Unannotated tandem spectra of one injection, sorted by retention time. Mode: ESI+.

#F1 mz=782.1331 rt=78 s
143.050 : 13
144.057 : 999
145.061 : 112
161.085 : 166
162.088 : 17
622.029 : 185
623.028 : 28

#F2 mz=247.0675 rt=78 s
84.997 : 14
98.035 : 13
107.021 : 16
111.017 : 22
115.026 : 15
117.043 : 44
137.021 : 125
143.048 : 20
144.057 : 999
145.060 : 133
156.972 : 17
214.033 : 19
232.043 : 14
247.070 : 26

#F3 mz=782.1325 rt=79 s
143.049 : 12
144.057 : 999
145.060 : 115
161.085 : 179
162.089 : 21
622.029 : 182
623.032 : 33

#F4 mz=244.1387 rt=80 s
83.019 : 45
84.998 : 634
105.043 : 41
111.017 : 32
117.043 : 50
120.053 : 47
121.040 : 28
123.054 : 30
137.022 : 130
143.051 : 46
144.056 : 999
145.058 : 37
149.037 : 61
185.057 : 48

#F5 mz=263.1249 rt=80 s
70.033 : 446
84.013 : 76
91.027 : 71
120.054 : 57
132.078 : 74
133.009 : 66
140.048 : 58
140.998 : 72
144.057 : 999
145.059 : 331
146.064 : 57
154.986 : 56
159.027 : 61
213.008 : 55

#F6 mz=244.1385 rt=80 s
72.049 : 39
83.019 : 90
84.999 : 653
86.002 : 35
91.025 : 53
117.044 : 39
124.048 : 31
129.052 : 27
137.022 : 124
144.058 : 999
155.038 : 34
170.008 : 29
185.061 : 102
244.137 : 32

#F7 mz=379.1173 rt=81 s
84.051 : 34
111.018 : 85
132.055 : 29
136.047 : 23
137.021 : 537
138.025 : 38
144.057 : 255
145.060 : 28
172.075 : 19
221.003 : 19
229.054 : 57
247.067 : 999
248.070 : 135
337.195 : 27

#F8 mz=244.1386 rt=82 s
84.049 : 40
84.998 : 941
86.004 : 66
86.067 : 43
91.025 : 57
101.031 : 52
111.017 : 95
116.044 : 42
132.056 : 37
137.021 : 164
144.057 : 999
145.061 : 78
155.031 : 61
185.059 : 40

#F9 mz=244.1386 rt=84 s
83.018 : 99
84.999 : 999
86.067 : 104
91.024 : 79
101.032 : 53
119.058 : 51
121.045 : 37
129.077 : 39
137.022 : 78
144.057 : 598
155.031 : 327
165.072 : 56
185.061 : 78
244.141 : 45

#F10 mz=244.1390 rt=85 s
83.019 : 183
84.051 : 39
84.999 : 999
86.000 : 33
95.057 : 33
101.029 : 55
121.038 : 36
123.053 : 45
137.020 : 42
144.057 : 301
144.078 : 91
145.059 : 38
155.029 : 330
185.059 : 126

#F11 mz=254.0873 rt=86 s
98.031 : 124
105.042 : 88
110.034 : 72
111.017 : 128
120.054 : 118
144.056 : 97
148.053 : 106
162.069 : 128
166.064 : 999
167.070 : 104
180.084 : 83
190.068 : 333
208.079 : 496
236.074 : 83

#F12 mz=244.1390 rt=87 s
83.019 : 174
84.051 : 21
84.998 : 999
86.001 : 46
93.042 : 21
95.057 : 34
98.031 : 16
101.032 : 84
144.057 : 63
144.078 : 43
155.029 : 155
185.061 : 106
199.067 : 14
244.140 : 30

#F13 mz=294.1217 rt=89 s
105.043 : 49
117.030 : 39
119.044 : 47
120.055 : 215
130.040 : 109
132.056 : 999
133.060 : 79
136.051 : 72
144.057 : 167
170.075 : 67
178.066 : 57
230.099 : 75
248.113 : 335
249.115 : 44

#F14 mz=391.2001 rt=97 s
116.045 : 94
128.083 : 49
164.085 : 120
194.098 : 53
212.110 : 157
229.139 : 67
230.123 : 999
231.126 : 135
242.087 : 45
248.134 : 52
307.153 : 351
308.156 : 70
355.177 : 268
373.190 : 47

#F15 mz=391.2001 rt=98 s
116.044 : 122
164.085 : 125
170.060 : 47
194.098 : 68
212.110 : 169
229.137 : 63
230.122 : 999
231.125 : 125
242.087 : 54
248.134 : 60
307.154 : 319
308.158 : 52
355.176 : 268
373.189 : 57

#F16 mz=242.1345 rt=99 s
70.031 : 93
84.015 : 999
84.999 : 292
91.025 : 107
96.019 : 98
110.042 : 158
130.026 : 352
154.040 : 123
162.035 : 230
167.013 : 105
191.017 : 92
197.111 : 101
198.112 : 95
225.109 : 166

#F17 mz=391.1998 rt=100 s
116.045 : 102
164.085 : 157
170.060 : 43
194.099 : 72
212.110 : 172
213.115 : 45
229.137 : 53
230.122 : 999
231.126 : 138
248.134 : 43
307.153 : 325
308.155 : 60
355.177 : 273
373.188 : 61

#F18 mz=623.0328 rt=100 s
327.080 : 49
331.942 : 93
351.951 : 72
393.964 : 186
413.973 : 112
415.967 : 105
455.984 : 166
457.978 : 47
475.991 : 165
477.986 : 311
540.003 : 867
541.009 : 79
558.013 : 271
623.032 : 999

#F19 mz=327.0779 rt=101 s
81.040 : 26
111.015 : 29
144.061 : 35
153.017 : 26
182.095 : 90
224.008 : 55
240.005 : 302
245.069 : 77
246.072 : 45
253.037 : 999
254.041 : 73
255.034 : 86
268.062 : 121
327.079 : 55

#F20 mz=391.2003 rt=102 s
116.045 : 103
164.085 : 134
194.098 : 71
212.110 : 182
229.139 : 50
230.122 : 999
231.125 : 134
242.086 : 59
248.134 : 63
307.153 : 343
308.156 : 59
355.176 : 262
356.180 : 53
373.188 : 61

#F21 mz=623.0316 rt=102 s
289.930 : 62
327.077 : 59
331.943 : 90
393.963 : 161
413.968 : 108
415.966 : 119
455.982 : 122
457.979 : 55
475.990 : 159
477.984 : 326
540.003 : 895
541.007 : 85
558.014 : 255
623.032 : 999

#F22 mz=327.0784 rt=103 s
70.032 : 29
111.016 : 47
116.046 : 40
144.058 : 69
182.097 : 155
240.003 : 254
245.073 : 56
253.037 : 999
254.039 : 143
255.034 : 69
267.070 : 29
268.062 : 105
269.061 : 31
327.082 : 59

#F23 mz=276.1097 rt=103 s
103.027 : 30
111.017 : 140
118.039 : 110
119.047 : 999
120.053 : 148
144.057 : 24
158.076 : 34
167.065 : 41
184.092 : 54
185.075 : 20
195.061 : 23
212.089 : 56
230.101 : 530
231.104 : 61

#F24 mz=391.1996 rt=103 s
116.044 : 95
164.086 : 91
194.098 : 57
212.110 : 208
229.138 : 64
230.122 : 999
231.126 : 127
242.086 : 49
248.134 : 80
307.153 : 328
308.156 : 66
355.177 : 340
356.182 : 62
373.190 : 56

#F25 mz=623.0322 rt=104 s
289.930 : 47
327.077 : 50
331.945 : 74
351.950 : 71
393.963 : 179
413.970 : 125
415.967 : 136
455.980 : 156
475.987 : 162
477.985 : 322
540.003 : 807
541.005 : 94
558.014 : 294
623.031 : 999

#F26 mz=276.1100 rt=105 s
103.026 : 25
111.017 : 141
118.039 : 145
119.047 : 999
120.053 : 156
144.057 : 18
158.074 : 29
167.064 : 41
184.093 : 66
185.077 : 19
188.051 : 31
212.089 : 56
230.101 : 476
231.104 : 53

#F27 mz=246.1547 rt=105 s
84.054 : 25
84.999 : 999
86.002 : 60
129.052 : 26
130.041 : 23
144.078 : 90
174.046 : 66
175.054 : 20
185.039 : 54
186.040 : 44
187.075 : 104
202.068 : 165
203.053 : 28
246.156 : 50

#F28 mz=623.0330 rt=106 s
331.943 : 78
351.954 : 56
393.964 : 153
413.970 : 97
415.966 : 80
455.981 : 128
457.980 : 37
475.990 : 165
477.986 : 276
540.004 : 825
541.004 : 63
558.015 : 271
623.032 : 999

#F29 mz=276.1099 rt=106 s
91.025 : 22
111.017 : 123
118.039 : 123
119.047 : 999
120.052 : 129
146.036 : 28
158.074 : 32
167.064 : 30
184.093 : 58
185.077 : 18
188.051 : 45
212.089 : 62
230.101 : 564
231.105 : 69

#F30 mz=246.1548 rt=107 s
84.998 : 999
86.002 : 51
130.039 : 39
144.078 : 84
161.038 : 79
174.047 : 239
175.055 : 70
185.041 : 221
186.040 : 56
187.076 : 66
189.035 : 72
202.068 : 386
203.051 : 115
246.153 : 92

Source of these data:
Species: Coprinus comatus
MS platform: impact HD
Run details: extract: methanol; material: mushroom fruiting body tissue; setting: wild collected, mushroom festival, rural
Study: Mount Pisgah Mushrooms 2019 Samples
Tags: Mushrooms, Mount Pisgah
